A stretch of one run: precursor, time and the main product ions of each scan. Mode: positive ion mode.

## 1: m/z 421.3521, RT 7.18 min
peaks = [
    (421.352, 100),
    (419.102, 18),
    (347.180, 18),
    (320.960, 16),
    (313.210, 17),
    (279.177, 24),
    (265.156, 20),
    (251.051, 17),
    (239.172, 19),
    (183.218, 18),
    (177.114, 18),
    (151.106, 17),
    (148.992, 20),
    (133.087, 19)
]

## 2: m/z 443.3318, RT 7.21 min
peaks = [
    (443.335, 100),
    (441.257, 5),
    (440.459, 3),
    (440.310, 3),
    (423.010, 3),
    (422.761, 3),
    (420.995, 3),
    (378.283, 4),
    (312.303, 3),
    (311.291, 16),
    (227.182, 4),
    (220.161, 4),
    (191.039, 4),
    (79.962, 4)
]

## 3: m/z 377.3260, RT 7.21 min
peaks = [
    (377.325, 100),
    (362.186, 51),
    (357.287, 57),
    (337.103, 55),
    (317.181, 55),
    (309.155, 47),
    (267.855, 42),
    (265.136, 47),
    (243.053, 55),
    (243.028, 46),
    (205.193, 49),
    (195.123, 52),
    (193.016, 43),
    (104.944, 56)
]

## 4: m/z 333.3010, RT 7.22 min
peaks = [
    (331.263, 38),
    (331.222, 43),
    (331.086, 56),
    (315.274, 37),
    (298.273, 66),
    (293.183, 39),
    (275.168, 51),
    (273.046, 43),
    (233.087, 39),
    (225.039, 56),
    (202.157, 43),
    (168.044, 51),
    (151.095, 100),
    (108.070, 37)
]

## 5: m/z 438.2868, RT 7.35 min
peaks = [
    (438.286, 100),
    (436.366, 11),
    (435.358, 10),
    (435.282, 9),
    (397.201, 16),
    (363.198, 10),
    (355.172, 10),
    (354.148, 9),
    (320.814, 10),
    (311.293, 9),
    (310.153, 10),
    (307.174, 9),
    (279.156, 9),
    (219.214, 9)
]

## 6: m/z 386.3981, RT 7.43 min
peaks = [
    (386.400, 100),
    (368.385, 49),
    (366.379, 6),
    (345.240, 7),
    (338.386, 8),
    (330.846, 8),
    (324.363, 10),
    (309.131, 8),
    (277.288, 7),
    (274.280, 8),
    (274.063, 8),
    (231.161, 7),
    (149.946, 8),
    (112.991, 7)
]

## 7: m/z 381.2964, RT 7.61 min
peaks = [
    (381.294, 100),
    (379.261, 15),
    (379.255, 24),
    (363.296, 19),
    (339.206, 14),
    (323.220, 16),
    (321.245, 17),
    (299.866, 14),
    (287.106, 16),
    (283.275, 15),
    (280.245, 15),
    (224.007, 18),
    (205.197, 19),
    (200.979, 15)
]

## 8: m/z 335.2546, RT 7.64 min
peaks = [
    (335.257, 100),
    (333.330, 13),
    (333.228, 28),
    (333.160, 12),
    (330.897, 12),
    (324.768, 14),
    (307.202, 18),
    (295.194, 14),
    (293.279, 13),
    (278.226, 12),
    (260.972, 16),
    (241.266, 12),
    (200.243, 19),
    (176.998, 12)
]

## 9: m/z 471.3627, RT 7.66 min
peaks = [
    (471.364, 100),
    (469.376, 7),
    (469.319, 15),
    (469.263, 8),
    (468.338, 12),
    (456.354, 7),
    (413.264, 7),
    (409.301, 8),
    (392.751, 8),
    (337.157, 7),
    (327.273, 8),
    (320.187, 8),
    (270.232, 7),
    (151.047, 7)
]

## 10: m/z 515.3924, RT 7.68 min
peaks = [
    (515.388, 100),
    (513.358, 26),
    (512.325, 7),
    (397.276, 9),
    (372.260, 5),
    (311.230, 5),
    (299.088, 5),
    (294.214, 6),
    (272.701, 6),
    (259.127, 5),
    (257.126, 5),
    (241.158, 5),
    (175.089, 6),
    (155.097, 5)
]

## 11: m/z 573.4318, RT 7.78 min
peaks = [
    (573.432, 100),
    (571.350, 8),
    (570.739, 6),
    (570.344, 7),
    (552.067, 5),
    (340.986, 5),
    (333.273, 5),
    (316.225, 8),
    (314.223, 6),
    (246.106, 5),
    (235.789, 6),
    (166.089, 6),
    (133.088, 5),
    (102.065, 7)
]

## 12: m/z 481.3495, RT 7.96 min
peaks = [
    (481.352, 100),
    (479.339, 13),
    (478.346, 5),
    (463.310, 4),
    (452.803, 5),
    (442.739, 5),
    (441.117, 4),
    (320.700, 5),
    (285.271, 4),
    (277.102, 4),
    (272.701, 4),
    (250.194, 4),
    (191.047, 4),
    (146.068, 4)
]

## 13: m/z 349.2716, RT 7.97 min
peaks = [
    (349.270, 100),
    (347.288, 7),
    (347.254, 9),
    (347.166, 6),
    (347.068, 5),
    (346.291, 5),
    (344.741, 5),
    (317.217, 8),
    (306.244, 5),
    (279.147, 8),
    (237.081, 7),
    (164.161, 7),
    (160.129, 8),
    (98.096, 9)
]

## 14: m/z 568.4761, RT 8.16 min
peaks = [
    (568.477, 57),
    (565.445, 14),
    (554.449, 16),
    (553.459, 18),
    (552.452, 30),
    (551.452, 100),
    (507.431, 14),
    (432.742, 13),
    (422.311, 14),
    (357.339, 25),
    (328.217, 19),
    (317.241, 12),
    (313.308, 21),
    (265.165, 14)
]

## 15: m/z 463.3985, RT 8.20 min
peaks = [
    (463.400, 100),
    (420.387, 25),
    (419.370, 35),
    (354.014, 24),
    (313.307, 43),
    (279.712, 32),
    (269.288, 36),
    (257.732, 24),
    (250.188, 24),
    (239.738, 30),
    (239.147, 78),
    (195.131, 27),
    (189.165, 33),
    (133.088, 39)
]

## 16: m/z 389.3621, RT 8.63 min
peaks = [
    (347.294, 31),
    (314.306, 26),
    (313.312, 27),
    (256.267, 25),
    (255.269, 35),
    (198.241, 25),
    (197.228, 29),
    (193.149, 33),
    (167.030, 68),
    (149.022, 100),
    (146.094, 26),
    (141.172, 30),
    (117.092, 45),
    (97.099, 26)
]

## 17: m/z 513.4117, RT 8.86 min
peaks = [
    (513.413, 100),
    (511.563, 3),
    (511.514, 3),
    (511.382, 4),
    (510.857, 8),
    (510.356, 25),
    (509.854, 11),
    (482.808, 3),
    (458.452, 3),
    (380.962, 3),
    (339.239, 3),
    (312.984, 3),
    (268.980, 3),
    (242.923, 3)
]

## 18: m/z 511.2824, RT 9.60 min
peaks = [
    (509.360, 23),
    (509.266, 19),
    (508.577, 27),
    (508.368, 19),
    (508.310, 19),
    (488.329, 21),
    (479.843, 34),
    (293.357, 20),
    (270.968, 19),
    (267.103, 19),
    (265.973, 21),
    (144.933, 22),
    (142.940, 100),
    (134.017, 22)
]

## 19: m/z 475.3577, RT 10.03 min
peaks = [
    (475.359, 84),
    (473.405, 56),
    (473.338, 61),
    (472.350, 75),
    (445.380, 89),
    (408.331, 100),
    (406.953, 77),
    (404.836, 70),
    (389.245, 54),
    (389.033, 49),
    (329.313, 100),
    (305.203, 54),
    (270.973, 82),
    (149.024, 65)
]

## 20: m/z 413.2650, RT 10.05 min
peaks = [
    (413.264, 100),
    (411.347, 54),
    (411.307, 14),
    (402.720, 12),
    (356.801, 14),
    (353.411, 13),
    (343.227, 12),
    (332.814, 15),
    (302.137, 14),
    (301.143, 26),
    (299.235, 11),
    (276.930, 16),
    (205.176, 11),
    (191.834, 15)
]

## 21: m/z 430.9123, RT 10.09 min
peaks = [
    (429.384, 15),
    (429.316, 10),
    (428.101, 16),
    (386.193, 11),
    (361.993, 8),
    (292.918, 14),
    (228.946, 18),
    (227.253, 9),
    (227.020, 5),
    (226.954, 100),
    (158.963, 21),
    (143.816, 28)
]

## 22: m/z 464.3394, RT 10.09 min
peaks = [
    (464.338, 100),
    (436.750, 15),
    (415.359, 17),
    (352.428, 16),
    (330.000, 34),
    (326.895, 19),
    (326.028, 15),
    (309.989, 20),
    (249.144, 17),
    (230.115, 18),
    (226.957, 18),
    (188.132, 15),
    (169.193, 17),
    (158.960, 18)
]

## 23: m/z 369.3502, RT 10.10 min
peaks = [
    (369.353, 100),
    (303.017, 15),
    (231.200, 14),
    (206.204, 14),
    (203.183, 25),
    (194.201, 15),
    (175.143, 21),
    (161.132, 25),
    (147.119, 20),
    (137.134, 14),
    (127.150, 15),
    (119.091, 15),
    (109.107, 14),
    (105.066, 14)
]

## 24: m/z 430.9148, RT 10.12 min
peaks = [
    (429.322, 21),
    (429.156, 7),
    (428.731, 11),
    (374.237, 8),
    (365.139, 7),
    (295.909, 9),
    (294.945, 9),
    (263.887, 7),
    (233.844, 6),
    (228.958, 9),
    (226.952, 100),
    (158.963, 11),
    (156.962, 8),
    (129.986, 7)
]

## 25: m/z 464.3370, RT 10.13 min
peaks = [
    (464.342, 100),
    (462.779, 16),
    (461.269, 12),
    (433.263, 13),
    (432.013, 16),
    (418.198, 11),
    (362.938, 15),
    (358.827, 11),
    (328.985, 12),
    (262.947, 11),
    (226.984, 11),
    (226.951, 11),
    (175.949, 12),
    (122.101, 17)
]

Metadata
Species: Homo sapiens
MS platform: maXis
Study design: Skin swabs from many body sites of two healthy volunteers were analysed by LC-MS/MS to map the molecular composition of the skin surface in 3D. Beauty products used by the subjects and blanks are also included.
Method: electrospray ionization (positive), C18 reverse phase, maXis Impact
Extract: ethanol-water (1:1)
Clinical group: healthy
Material: skin swab
Dataset: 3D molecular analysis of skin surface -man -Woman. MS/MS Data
